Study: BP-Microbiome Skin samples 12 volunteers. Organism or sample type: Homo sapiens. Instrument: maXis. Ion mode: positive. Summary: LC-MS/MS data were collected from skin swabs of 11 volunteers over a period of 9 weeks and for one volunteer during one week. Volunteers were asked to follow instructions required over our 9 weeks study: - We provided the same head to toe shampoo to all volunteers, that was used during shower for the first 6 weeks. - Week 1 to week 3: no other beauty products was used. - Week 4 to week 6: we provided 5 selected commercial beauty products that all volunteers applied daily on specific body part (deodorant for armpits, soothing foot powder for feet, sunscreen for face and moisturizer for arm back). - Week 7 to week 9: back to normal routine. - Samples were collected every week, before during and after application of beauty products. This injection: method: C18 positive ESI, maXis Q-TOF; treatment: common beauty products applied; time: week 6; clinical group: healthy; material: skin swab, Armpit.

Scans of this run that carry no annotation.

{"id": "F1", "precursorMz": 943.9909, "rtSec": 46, "mass_to_charge": [153.021, 305.768, 513.417, 576.225, 663.171, 783.530, 841.654, 848.676, 867.630, 871.752, 874.554, 892.765, 925.859, 934.905, 943.995], "relInt": [16, 14, 3, 19, 15, 16, 7, 5, 19, 12, 19, 12, 7, 6, 100]}

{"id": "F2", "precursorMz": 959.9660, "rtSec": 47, "mass_to_charge": [168.046, 213.054, 301.718, 304.701, 315.077, 385.899, 478.780, 621.055, 704.850, 713.941, 714.000, 726.697, 733.282, 733.702, 740.783, 742.803, 744.879, 754.759, 781.622, 795.735, 799.626, 808.001, 825.984, 854.616, 875.300, 926.517, 945.046, 951.553, 957.978, 959.964], "relInt": [16, 19, 9, 9, 16, 14, 19, 13, 15, 20, 4, 11, 19, 19, 14, 18, 15, 15, 6, 13, 16, 16, 15, 17, 12, 9, 8, 5, 15, 100]}

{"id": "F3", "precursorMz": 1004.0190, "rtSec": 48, "mass_to_charge": [86.098, 157.085, 224.991, 320.150, 500.486, 551.912, 617.819, 660.853, 678.974, 679.875, 711.055, 719.262, 749.046, 761.030, 762.040, 766.711, 789.679, 798.322, 818.852, 823.055, 832.745, 833.531, 839.251, 840.553, 861.563, 886.219, 894.161, 924.800, 940.566, 942.792, 943.988, 945.003, 945.743, 945.990, 946.813], "relInt": [27, 19, 14, 8, 19, 19, 16, 14, 14, 23, 25, 27, 13, 10, 11, 12, 16, 20, 8, 5, 6, 14, 14, 13, 21, 11, 9, 13, 12, 14, 100, 28, 6, 26, 5]}

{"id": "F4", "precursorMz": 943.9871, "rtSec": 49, "mass_to_charge": [166.060, 167.909, 168.048, 176.108, 251.276, 403.863, 452.975, 459.799, 459.829, 514.759, 649.668, 656.725, 661.574, 664.824, 682.776, 687.057, 711.372, 731.861, 742.207, 747.458, 763.291, 773.933, 777.975, 780.794, 801.566, 813.916, 824.790, 840.754, 855.836, 858.764, 908.130, 924.570, 940.187, 942.322, 943.996], "relInt": [12, 10, 12, 18, 10, 9, 7, 10, 6, 5, 14, 16, 6, 9, 10, 13, 18, 7, 5, 20, 11, 5, 10, 14, 8, 13, 15, 10, 5, 9, 11, 12, 7, 10, 100]}

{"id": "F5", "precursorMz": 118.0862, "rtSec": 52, "mass_to_charge": [99.947, 118.086], "relInt": [11, 100]}

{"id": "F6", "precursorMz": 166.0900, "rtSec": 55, "mass_to_charge": [82.025, 84.960, 94.964, 105.965, 112.916, 120.082, 121.088, 124.090, 125.024, 125.985, 130.005, 139.121, 142.025, 143.036, 143.998, 149.015, 149.078, 162.006], "relInt": [37, 100, 35, 27, 27, 69, 30, 66, 16, 23, 22, 11, 34, 34, 31, 37, 52, 42]}

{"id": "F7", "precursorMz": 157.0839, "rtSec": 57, "mass_to_charge": [94.893, 106.989, 110.070, 125.004, 135.944, 138.061, 157.087], "relInt": [50, 67, 37, 100, 37, 37, 59]}

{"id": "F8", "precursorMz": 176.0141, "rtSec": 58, "mass_to_charge": [97.004, 106.991, 116.978, 119.049, 125.005, 129.113, 131.971, 150.014, 152.017, 152.999, 155.140, 158.000, 159.010, 159.967, 176.016], "relInt": [25, 38, 25, 31, 45, 19, 21, 32, 36, 21, 14, 58, 21, 29, 100]}

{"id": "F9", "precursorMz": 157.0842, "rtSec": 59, "mass_to_charge": [97.015, 101.019, 110.022, 116.974, 117.938, 125.004, 126.950, 128.953, 130.053, 139.112, 157.084], "relInt": [46, 38, 44, 34, 39, 47, 30, 20, 15, 56, 100]}

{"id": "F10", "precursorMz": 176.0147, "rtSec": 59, "mass_to_charge": [76.037, 106.989, 115.036, 115.085, 118.079, 119.049, 125.006, 131.998, 133.928, 137.096, 148.014, 158.001, 158.031, 159.077, 159.971, 160.082, 176.016], "relInt": [59, 100, 35, 62, 54, 48, 60, 51, 25, 44, 42, 40, 72, 54, 42, 43, 42]}

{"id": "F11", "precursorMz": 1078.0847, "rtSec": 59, "mass_to_charge": [157.084, 158.088, 159.062, 184.068, 243.113, 301.932, 370.965, 497.901, 619.020, 630.043, 678.948, 700.640, 706.197, 764.703, 767.718, 779.889, 793.891, 819.893, 832.991, 838.744, 868.912, 874.306, 885.645, 885.835, 895.713, 901.982, 910.762, 923.005, 943.915, 943.979, 1039.952, 1044.849, 1067.940], "relInt": [100, 38, 24, 10, 11, 9, 9, 5, 10, 8, 11, 7, 9, 8, 8, 7, 7, 10, 8, 8, 7, 9, 7, 5, 8, 10, 7, 9, 5, 6, 5, 9, 5]}

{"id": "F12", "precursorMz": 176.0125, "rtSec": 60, "mass_to_charge": [101.059, 106.992, 115.976, 116.977, 118.980, 125.000, 150.018, 157.013, 158.002, 158.096, 158.962, 166.029, 176.010], "relInt": [27, 65, 23, 54, 24, 33, 46, 29, 39, 43, 15, 24, 100]}

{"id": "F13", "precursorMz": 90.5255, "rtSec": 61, "mass_to_charge": [88.023], "relInt": [100]}

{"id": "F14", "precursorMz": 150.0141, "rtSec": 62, "mass_to_charge": [81.987, 90.110, 99.005, 105.101, 131.038, 132.002, 150.012], "relInt": [13, 22, 36, 28, 39, 36, 100]}

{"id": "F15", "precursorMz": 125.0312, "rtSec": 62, "mass_to_charge": [78.998, 84.960, 97.076, 107.071, 108.044, 109.125, 115.028, 116.967, 122.017, 125.033], "relInt": [90, 100, 16, 63, 54, 43, 79, 57, 71, 66]}

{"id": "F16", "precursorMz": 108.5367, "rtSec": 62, "mass_to_charge": [86.999, 98.099, 106.991], "relInt": [100, 47, 25]}

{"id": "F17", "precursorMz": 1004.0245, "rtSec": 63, "mass_to_charge": [84.913, 122.061, 157.083, 331.130, 507.143, 516.782, 600.724, 618.788, 636.717, 640.646, 645.884, 678.984, 760.750, 782.734, 787.039, 788.780, 789.986, 791.966, 807.775, 822.023, 875.747, 922.039, 923.023, 930.891, 943.990, 944.716, 944.983, 944.992, 945.944, 946.036, 946.635, 947.730, 961.833], "relInt": [17, 11, 13, 5, 14, 8, 9, 13, 11, 7, 7, 11, 7, 8, 18, 17, 9, 9, 9, 15, 18, 14, 11, 9, 100, 5, 27, 24, 7, 12, 5, 9, 14]}

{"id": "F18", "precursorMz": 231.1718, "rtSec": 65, "mass_to_charge": [125.988, 128.987, 148.087, 157.123, 171.111, 201.990, 212.126, 213.138, 231.171], "relInt": [84, 100, 80, 67, 88, 84, 54, 64, 82]}

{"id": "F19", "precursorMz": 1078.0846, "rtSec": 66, "mass_to_charge": [79.062, 155.081, 157.049, 157.083, 158.085, 333.144, 333.859, 547.019, 614.902, 668.021, 675.890, 677.969, 718.942, 731.775, 734.649, 766.601, 783.752, 798.631, 816.180, 869.639, 872.661, 881.320, 944.942, 977.941, 1023.911, 1023.987, 1039.955], "relInt": [8, 8, 11, 100, 8, 9, 7, 5, 5, 9, 5, 5, 7, 4, 5, 7, 8, 7, 4, 5, 5, 8, 6, 6, 10, 6, 6]}

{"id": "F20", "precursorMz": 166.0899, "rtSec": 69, "mass_to_charge": [80.945, 84.957, 106.026, 120.079, 124.090, 127.066, 131.070, 133.053, 139.124, 143.996, 148.021, 149.088, 152.051], "relInt": [48, 37, 31, 72, 46, 12, 100, 35, 49, 32, 60, 36, 46]}

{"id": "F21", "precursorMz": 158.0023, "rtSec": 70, "mass_to_charge": [97.007, 99.046, 106.993, 115.075, 116.075, 116.975, 123.078, 125.005, 127.003, 128.969, 134.032, 137.949, 140.073, 141.956], "relInt": [30, 40, 100, 30, 37, 70, 42, 72, 26, 48, 46, 32, 8, 41]}

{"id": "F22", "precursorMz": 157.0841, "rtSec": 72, "mass_to_charge": [106.990, 111.080, 116.963, 116.981, 125.001, 128.951, 141.992, 154.041, 157.087], "relInt": [100, 23, 26, 34, 63, 25, 16, 38, 70]}

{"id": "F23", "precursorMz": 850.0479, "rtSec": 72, "mass_to_charge": [217.965, 227.938, 247.929, 266.146, 297.925, 321.931, 339.949, 388.987, 392.909, 412.018, 417.780, 431.940, 454.919, 475.966, 487.076, 496.931, 516.931, 518.175, 523.947, 543.969, 564.881, 583.976, 603.852, 615.864, 635.962, 640.037, 675.981, 676.019, 676.955, 708.804, 713.118, 790.171, 808.007, 808.662, 808.987, 809.027], "relInt": [17, 16, 17, 27, 20, 12, 14, 11, 8, 17, 8, 21, 14, 12, 12, 10, 15, 10, 8, 16, 12, 7, 10, 9, 35, 11, 23, 14, 11, 13, 15, 17, 100, 8, 13, 13]}

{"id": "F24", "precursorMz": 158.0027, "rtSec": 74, "mass_to_charge": [101.063, 106.992, 107.015, 111.065, 113.964, 113.992, 116.976, 125.003, 126.020, 128.953, 130.861, 139.981, 140.947, 140.996, 141.088, 141.961, 143.155, 146.062, 146.957, 153.957, 158.002], "relInt": [55, 61, 61, 60, 60, 41, 63, 100, 53, 67, 30, 48, 42, 55, 52, 69, 30, 63, 47, 67, 84]}

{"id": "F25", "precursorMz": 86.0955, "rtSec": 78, "mass_to_charge": [86.060, 86.098], "relInt": [100, 97]}

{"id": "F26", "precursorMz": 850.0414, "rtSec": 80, "mass_to_charge": [227.077, 234.972, 236.963, 237.946, 249.059, 324.919, 337.939, 339.949, 369.940, 370.120, 384.943, 392.854, 408.792, 414.734, 509.824, 534.952, 549.057, 584.076, 589.851, 632.776, 676.001, 676.045, 689.467, 700.098, 726.451, 732.948, 739.583, 755.021, 755.895, 758.017, 773.336, 807.997, 808.102, 809.007, 809.991, 850.045], "relInt": [38, 18, 31, 30, 43, 29, 25, 26, 20, 49, 34, 28, 14, 19, 32, 24, 32, 39, 24, 29, 43, 13, 33, 47, 24, 21, 16, 11, 24, 33, 48, 100, 16, 36, 31, 66]}

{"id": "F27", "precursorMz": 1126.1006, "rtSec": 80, "mass_to_charge": [188.071, 189.078, 203.056, 205.099, 205.124, 206.092, 207.067, 209.074, 268.919, 299.928, 536.079, 545.908, 587.039, 601.938, 604.941, 611.766, 677.964, 678.026, 679.031, 761.985, 772.402, 773.059, 882.944, 897.773, 922.008, 922.142, 923.020, 924.068, 943.952, 944.044, 944.991, 957.756, 1007.970, 1059.974, 1087.079, 1090.785], "relInt": [95, 26, 21, 100, 18, 21, 17, 16, 26, 15, 14, 19, 12, 15, 12, 10, 10, 17, 15, 17, 15, 18, 17, 13, 57, 11, 15, 18, 19, 22, 16, 14, 13, 14, 17, 19]}

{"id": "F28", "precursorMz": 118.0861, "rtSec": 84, "mass_to_charge": [100.931, 118.087], "relInt": [10, 100]}

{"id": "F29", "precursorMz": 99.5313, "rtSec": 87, "mass_to_charge": [87.004, 89.516, 97.023], "relInt": [67, 100, 81]}

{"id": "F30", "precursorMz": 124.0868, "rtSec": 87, "mass_to_charge": [97.006, 98.024, 105.032, 106.006, 106.941, 124.088], "relInt": [16, 43, 30, 54, 32, 100]}
